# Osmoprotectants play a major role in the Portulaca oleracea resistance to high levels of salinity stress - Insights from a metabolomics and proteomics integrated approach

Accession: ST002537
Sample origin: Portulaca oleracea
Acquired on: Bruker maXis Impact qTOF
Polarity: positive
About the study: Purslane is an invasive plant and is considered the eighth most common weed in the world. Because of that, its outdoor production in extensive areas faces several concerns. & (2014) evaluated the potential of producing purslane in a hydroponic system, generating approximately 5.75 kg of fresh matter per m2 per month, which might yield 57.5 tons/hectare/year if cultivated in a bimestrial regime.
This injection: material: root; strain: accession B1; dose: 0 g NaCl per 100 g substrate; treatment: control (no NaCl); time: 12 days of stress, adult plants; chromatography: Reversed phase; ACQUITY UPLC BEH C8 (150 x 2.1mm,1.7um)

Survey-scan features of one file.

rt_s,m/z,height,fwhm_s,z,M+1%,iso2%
4,763.2,2.4e3,2,1,77,-
4,815.7,2.3e3,1,-,-,-
4,443.3,2.1e3,2,-,-,-
4,239.1,2.0e3,1,-,-,-
4,801.7,1.8e3,2,-,-,-
5,537.3,2.4e3,2,-,-,-
5,581.4,2.4e3,2,-,-,-
5,399.2,2.4e3,2,-,-,-
5,577.5,2.2e3,2,-,-,-
5,305.2,2.1e3,2,-,-,-
5,494.6,2.1e3,1,-,-,-
5,399.3,2.0e3,2,-,-,-
5,575.4,2.0e3,2,-,-,-
5,829.7,2.0e3,1,-,-,-
5,385.2,1.8e3,2,-,-,-
5,384.2,1.6e3,2,-,-,-
5,297.2,1.3e3,2,-,-,-
5,225.1,1.3e3,2,-,-,-
5,563.5,2.2e3,1,-,-,-
5,241.1,2.1e3,4,-,-,-
5,531.4,2.0e3,1,-,-,-
5,619.4,1.9e3,1,-,-,-
5,341.3,1.8e3,1,-,-,-
5,381.3,1.7e3,1,-,-,-
5,405.3,1.6e3,2,-,-,-
5,237.1,1.6e3,2,-,-,-
5,281.2,1.5e3,1,-,-,-
5,181.1,2.0e3,3,-,-,-
5,122.1,1.7e3,3,-,-,-
5,193.1,1.5e3,2,-,-,-
5,135.0,1.5e3,5,-,-,-
6,378.9,2.1e3,2,-,-,-
6,446.9,1.6e3,2,-,-,-
6,884.5,2.2e3,3,-,-,-
6,907.5,2.1e3,2,-,-,-
6,424.9,1.7e3,3,-,-,-
6,332.9,1.6e3,3,-,-,-
7,738.8,2.1e3,3,-,-,-
8,175.0,2.1e3,8,-,-,-
10,119.1,2.0e3,7,-,-,-
